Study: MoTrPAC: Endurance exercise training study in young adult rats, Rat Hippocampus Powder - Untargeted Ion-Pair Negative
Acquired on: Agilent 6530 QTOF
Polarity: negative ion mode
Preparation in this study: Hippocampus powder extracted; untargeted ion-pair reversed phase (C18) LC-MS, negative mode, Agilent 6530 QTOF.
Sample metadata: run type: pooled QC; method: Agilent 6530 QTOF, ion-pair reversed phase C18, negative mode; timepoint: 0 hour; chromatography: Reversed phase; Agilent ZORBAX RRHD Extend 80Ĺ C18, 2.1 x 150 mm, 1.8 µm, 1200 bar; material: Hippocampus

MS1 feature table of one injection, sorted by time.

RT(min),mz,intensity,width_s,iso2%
9.28,1035.212,2.4e3,5,-
9.28,882.113,1.5e3,6,-
9.28,579.073,1.1e3,6,-
9.30,824.178,5.2e3,6,19
9.30,868.140,4.0e3,5,-
9.30,982.184,1.8e3,5,-
9.30,717.124,1.6e3,4,-
9.30,322.045,1.5e3,5,-
9.30,862.133,1.4e3,5,-
9.30,733.097,1.2e3,7,-
9.31,960.204,2.7e3,5,-
9.31,720.101,2.1e3,5,-
9.31,1048.125,1.5e3,4,-
9.31,428.058,1.3e3,5,-
9.31,711.108,1.3e3,5,-
9.31,714.089,1.3e3,4,-
9.31,783.094,1.2e3,4,-
9.33,605.340,5.0e3,5,-
9.33,689.048,4.9e3,4,16
9.33,815.105,4.1e3,5,-
9.33,798.066,3.6e3,4,-
9.33,672.007,3.0e3,5,-
9.33,711.030,2.7e3,4,-
9.33,951.131,2.1e3,6,-
9.33,973.118,2.0e3,4,-
9.33,820.054,1.4e3,6,-
9.33,608.313,1.3e3,4,-
9.35,599.194,5.2e3,6,-
9.35,934.094,1.5e3,8,-
9.35,1191.032,1.4e3,7,-
9.36,1175.066,4.5e3,6,17
9.36,133.014,3.0e3,4,-
9.36,912.112,2.3e3,5,24
9.36,603.005,1.2e3,7,-
9.38,1177.199,2.8e3,7,-
9.38,664.972,2.5e3,5,-
9.38,1169.055,1.2e3,5,-
9.40,801.100,4.9e3,5,-
9.40,706.001,4.8e3,5,-
9.40,981.088,2.9e3,8,-
9.40,823.080,1.3e3,5,-
9.41,643.118,2.7e3,6,-
9.41,994.116,2.6e3,7,-
9.41,953.135,2.1e3,9,27
9.41,839.090,1.7e3,8,-
9.41,644.029,1.4e3,6,-
9.41,726.032,1.1e3,6,-
9.41,581.059,1.0e3,8,-
9.43,819.075,4.5e3,6,-
9.43,975.118,1.7e3,12,25
9.45,1016.096,2.4e3,7,-
9.45,841.059,1.8e3,9,-
9.45,969.125,1.0e3,5,-
9.45,259.022,1.0e3,6,-
9.46,535.038,4.5e3,7,-
9.46,580.056,2.4e3,10,-
9.46,1023.118,1.8e3,8,-
9.46,1038.083,1.5e3,9,-
9.48,931.159,2.4e3,4,-
9.48,284.090,2.0e3,4,-
9.48,477.147,2.0e3,5,-
9.48,732.067,1.4e3,8,-
9.48,764.095,1.1e3,5,-
9.48,582.052,1.0e3,10,-
9.50,302.099,5.2e3,6,-
9.50,387.044,4.3e3,9,-
9.50,499.129,3.0e3,6,-
9.50,543.086,2.7e3,9,14
9.50,782.138,1.8e3,7,-
9.50,88.041,1.5e3,10,-
9.50,546.107,1.4e3,7,-
9.50,718.143,1.4e3,5,-
9.51,1095.046,3.1e3,12,-
9.51,130.051,2.5e3,8,-
9.51,759.114,2.1e3,7,-
9.51,740.119,1.7e3,7,101
9.51,937.146,1.7e3,5,-
9.51,959.126,1.5e3,8,-
9.51,676.092,1.3e3,7,-
9.51,602.040,1.2e3,7,-
9.51,491.030,1.1e3,8,-
9.53,984.142,4.8e3,5,-
9.53,1000.108,3.3e3,6,-
9.53,415.035,3.1e3,8,-
9.53,507.140,2.4e3,7,-
9.53,409.021,1.8e3,4,-
9.53,612.065,1.6e3,7,-
9.53,522.106,1.3e3,12,-
9.53,1126.081,1.3e3,6,-
9.53,823.090,1.1e3,4,-
9.53,710.040,1.1e3,5,-
9.53,1029.107,1.1e3,8,-
9.55,807.086,5.2e3,6,-
9.55,1004.115,2.9e3,6,-
9.55,435.120,1.5e3,6,-
9.55,935.137,1.4e3,7,-
9.55,740.113,1.2e3,13,-
9.55,1026.096,1.2e3,6,-
9.55,385.085,1.1e3,5,-
9.55,330.045,1.1e3,8,-
